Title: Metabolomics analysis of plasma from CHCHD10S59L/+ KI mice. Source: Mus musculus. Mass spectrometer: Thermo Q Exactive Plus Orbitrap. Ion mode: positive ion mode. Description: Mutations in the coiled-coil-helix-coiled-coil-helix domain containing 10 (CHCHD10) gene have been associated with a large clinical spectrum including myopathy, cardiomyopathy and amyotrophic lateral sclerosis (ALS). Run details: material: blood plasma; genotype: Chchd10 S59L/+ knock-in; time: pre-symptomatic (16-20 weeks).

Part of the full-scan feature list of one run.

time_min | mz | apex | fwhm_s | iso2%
3.20 | 237.092 | 8.2e5 | 7 | -
3.20 | 277.138 | 7.0e5 | 7 | -
3.20 | 60.045 | 6.7e5 | 11 | -
3.21 | 154.023 | 1.3e6 | 7 | -
3.21 | 240.001 | 1.0e6 | 7 | -
3.21 | 89.039 | 3.9e5 | 3 | -
3.21 | 240.195 | 1.2e6 | 9 | -
3.21 | 280.120 | 9.8e5 | 6 | -
3.21 | 137.015 | 5.1e5 | 7 | -
3.22 | 115.054 | 2.2e6 | 6 | -
3.22 | 191.044 | 1.2e6 | 8 | -
3.22 | 99.000 | 5.5e5 | 6 | -
3.22 | 59.650 | 3.9e5 | 5 | -
3.22 | 128.062 | 1.4e6 | 1 | -
3.22 | 167.044 | 8.1e5 | 3 | -
3.22 | 138.995 | 7.6e5 | 8 | -
3.22 | 405.149 | 6.3e5 | 1 | -
3.22 | 177.047 | 4.7e5 | 4 | -
3.22 | 544.322 | 4.5e5 | 2 | -
3.23 | 477.243 | 1.2e6 | 24 | -
3.23 | 740.698 | 1.1e6 | 2 | -
3.23 | 153.070 | 8.7e5 | 3 | -
3.23 | 154.078 | 7.7e5 | 6 | -
3.23 | 461.212 | 6.1e5 | 2 | -
3.23 | 83.061 | 1.5e6 | 4 | -
3.23 | 445.217 | 1.2e6 | 9 | -
3.23 | 168.039 | 1.1e6 | 7 | -
3.23 | 59.774 | 7.7e5 | 10 | -
3.23 | 239.008 | 5.6e5 | 6 | -
3.23 | 150.128 | 3.5e5 | 2 | -
3.24 | 192.069 | 5.2e5 | 5 | -
3.24 | 116.062 | 1.1e6 | 5 | -
3.24 | 387.175 | 7.5e5 | 9 | -
3.25 | 321.144 | 2.2e6 | 11 | -
3.25 | 129.070 | 1.1e6 | 7 | -
3.25 | 237.809 | 8.2e5 | 6 | -
3.25 | 389.154 | 1.0e6 | 10 | -
3.26 | 106.087 | 2.2e6 | 11 | -
3.26 | 149.024 | 5.6e5 | 10 | -
3.27 | 238.390 | 7.8e5 | 3 | -
3.27 | 239.996 | 7.9e5 | 5 | -
3.27 | 391.186 | 6.1e5 | 6 | -
3.28 | 531.346 | 7.3e5 | 3 | -
3.28 | 322.148 | 5.6e5 | 4 | -
3.29 | 416.173 | 1.6e6 | 8 | -
3.29 | 375.175 | 9.1e5 | 6 | -
3.29 | 430.253 | 6.2e5 | 5 | -
3.29 | 104.071 | 4.8e5 | 6 | -
3.29 | 392.210 | 3.8e5 | 8 | -
3.29 | 321.154 | 8.7e5 | 8 | -
3.29 | 363.138 | 5.6e5 | 6 | -
3.29 | 120.102 | 4.5e5 | 34 | -
3.29 | 102.092 | 4.4e5 | 37 | -
3.29 | 136.022 | 3.2e5 | 4 | -
3.29 | 215.085 | 4.4e5 | 4 | -
3.29 | 237.625 | 3.1e5 | 2 | -
3.30 | 740.659 | 5.3e5 | 4 | -
3.30 | 308.132 | 4.7e5 | 5 | -
3.30 | 417.165 | 3.6e5 | 3 | -
3.30 | 89.039 | 2.8e5 | 2 | -
3.30 | 406.189 | 4.8e5 | 11 | -
3.30 | 223.989 | 4.2e5 | 30 | -
3.30 | 174.059 | 3.2e5 | 3 | -
3.31 | 391.207 | 1.6e6 | 9 | -
3.31 | 150.128 | 6.2e5 | 29 | -
3.31 | 588.360 | 4.8e5 | 3 | -
3.31 | 238.201 | 5.9e5 | 2 | -
3.31 | 166.087 | 4.3e5 | 31 | -
3.31 | 502.311 | 4.2e5 | 8 | -
3.31 | 73.029 | 2.7e5 | 12 | -
3.32 | 331.148 | 8.7e5 | 7 | -
3.32 | 115.054 | 7.8e5 | 1 | -
3.32 | 475.228 | 3.4e5 | 3 | -
3.32 | 436.399 | 2.9e5 | 4 | -
3.32 | 83.061 | 1.3e6 | 4 | -
3.32 | 478.246 | 3.3e5 | 4 | -
3.32 | 561.349 | 2.9e5 | 2 | -
3.32 | 102.056 | 2.8e5 | 106 | -
3.33 | 74.097 | 1.1e6 | 6 | -
3.33 | 419.202 | 3.8e5 | 5 | -
3.33 | 435.396 | 8.1e5 | 6 | -
3.33 | 254.095 | 7.6e5 | 5 | 38
3.33 | 323.234 | 3.7e5 | 29 | -
3.34 | 361.159 | 1.7e6 | 8 | -
3.34 | 60.045 | 5.6e5 | 76 | -
3.34 | 147.085 | 4.3e5 | 33 | -
3.35 | 174.077 | 1.2e6 | 6 | -
3.35 | 172.134 | 1.2e6 | 32 | -
3.35 | 363.175 | 1.1e6 | 11 | -
3.35 | 256.074 | 3.2e5 | 7 | -
3.35 | 405.186 | 1.5e6 | 15 | -
3.35 | 224.084 | 7.1e5 | 28 | -
3.35 | 377.154 | 3.2e5 | 13 | -
3.36 | 227.176 | 8.1e5 | 7 | -
3.36 | 158.118 | 3.7e5 | 30 | -
3.36 | 230.176 | 3.6e5 | 6 | -
3.36 | 333.164 | 6.7e5 | 1 | -
3.36 | 225.160 | 2.8e5 | 8 | -
3.37 | 151.097 | 3.5e5 | 161 | -
3.38 | 349.139 | 3.3e5 | 8 | -
